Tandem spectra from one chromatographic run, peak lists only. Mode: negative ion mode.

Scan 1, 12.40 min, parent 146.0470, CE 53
[102.057(100);128.037(43);119.892(36);76.106(36);60.918(34);138.850(34)]

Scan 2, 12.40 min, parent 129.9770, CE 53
[61.988(100);71.038(33);69.993(30)]

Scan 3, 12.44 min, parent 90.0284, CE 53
[90.028(100);71.387(4);82.994(4);58.530(3);53.939(3);59.823(3)]

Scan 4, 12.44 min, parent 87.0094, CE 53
[87.009(100);61.336(16);50.636(16);70.663(15)]

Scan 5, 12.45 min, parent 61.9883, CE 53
[61.988(100)]

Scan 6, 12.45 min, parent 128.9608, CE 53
[100.837(100);65.877(96);67.464(87);50.377(78);52.748(77)]

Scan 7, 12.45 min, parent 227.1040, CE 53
[227.105(100);127.089(96);155.085(83);82.923(57);66.035(53);194.910(51);59.993(45);66.014(42)]

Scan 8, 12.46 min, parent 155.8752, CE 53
[57.976(100);155.876(28);55.063(14);91.012(13);54.046(13);53.945(11)]

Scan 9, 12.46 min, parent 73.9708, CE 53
[66.825(100)]

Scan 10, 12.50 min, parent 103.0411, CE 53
[74.025(100);72.009(64);69.941(26);70.024(25)]

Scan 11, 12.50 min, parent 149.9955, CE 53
[149.996(100);59.214(66);106.006(56);58.132(55);54.721(53);59.595(52);58.421(49);53.223(48)]

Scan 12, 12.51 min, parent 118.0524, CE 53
[74.025(100);118.052(67);72.009(57);91.976(40);97.102(36);77.112(28)]

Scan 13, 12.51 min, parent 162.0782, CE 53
[162.078(100);68.941(45);144.310(44);152.260(43);114.191(42);141.392(41);127.719(40);85.810(40);72.827(39);108.805(38);53.465(35)]

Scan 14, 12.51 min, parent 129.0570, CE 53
[114.021(100);70.030(67);85.067(58);72.877(45)]

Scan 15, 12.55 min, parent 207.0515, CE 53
[142.589(100);59.266(92);64.137(89)]

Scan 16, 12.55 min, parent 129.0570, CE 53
[119.603(100);108.482(82);80.104(80);64.060(78);52.993(70);69.684(69)]

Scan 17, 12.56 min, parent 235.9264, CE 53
[103.270(100);113.383(100);172.255(100);63.422(94);80.956(90);59.353(83);56.987(82);60.755(77)]

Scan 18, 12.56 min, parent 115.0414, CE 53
[66.883(100);50.491(94);102.008(93)]

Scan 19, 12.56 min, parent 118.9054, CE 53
[65.175(100);56.703(86);65.862(84)]

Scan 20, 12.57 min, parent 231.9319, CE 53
[91.975(100);204.253(60);84.109(59);70.959(53);62.065(49)]

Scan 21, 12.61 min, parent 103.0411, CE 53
[59.014(100);103.041(87);57.034(77);73.030(53)]

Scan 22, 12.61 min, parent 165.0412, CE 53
[75.009(100);165.041(50);85.077(45);82.151(42);76.731(42);119.290(41);76.436(39);119.529(37)]

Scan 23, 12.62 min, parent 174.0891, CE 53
[61.988(100);131.084(43);89.025(5)]

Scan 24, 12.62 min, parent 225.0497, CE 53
[225.050(100);181.061(90);128.037(56);72.009(56);207.040(49);168.854(42);129.938(37)]

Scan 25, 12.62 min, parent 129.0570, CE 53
[85.066(100);95.953(68);63.987(58);91.055(53)]

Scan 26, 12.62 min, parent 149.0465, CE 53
[149.047(100);90.095(51)]

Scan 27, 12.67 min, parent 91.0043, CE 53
[84.086(100);51.263(97);67.839(90);87.348(88);60.567(83);63.653(78)]

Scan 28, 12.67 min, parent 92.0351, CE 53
[92.035(100);85.125(11);51.728(10)]

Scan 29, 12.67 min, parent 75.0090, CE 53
[75.009(100);61.368(7)]

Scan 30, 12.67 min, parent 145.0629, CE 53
[145.063(100);127.053(73);98.285(58);78.192(58);84.046(54);58.172(50);53.717(49);52.284(48)]

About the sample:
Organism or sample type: Rattus norvegicus
MS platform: Thermo Q Exactive Orbitrap
Sample: health: control (group housed); material: serum; time: 3 weeks treatment; dose: 15 mg/kg/day; treatment: fluoxetine; group: Control
Data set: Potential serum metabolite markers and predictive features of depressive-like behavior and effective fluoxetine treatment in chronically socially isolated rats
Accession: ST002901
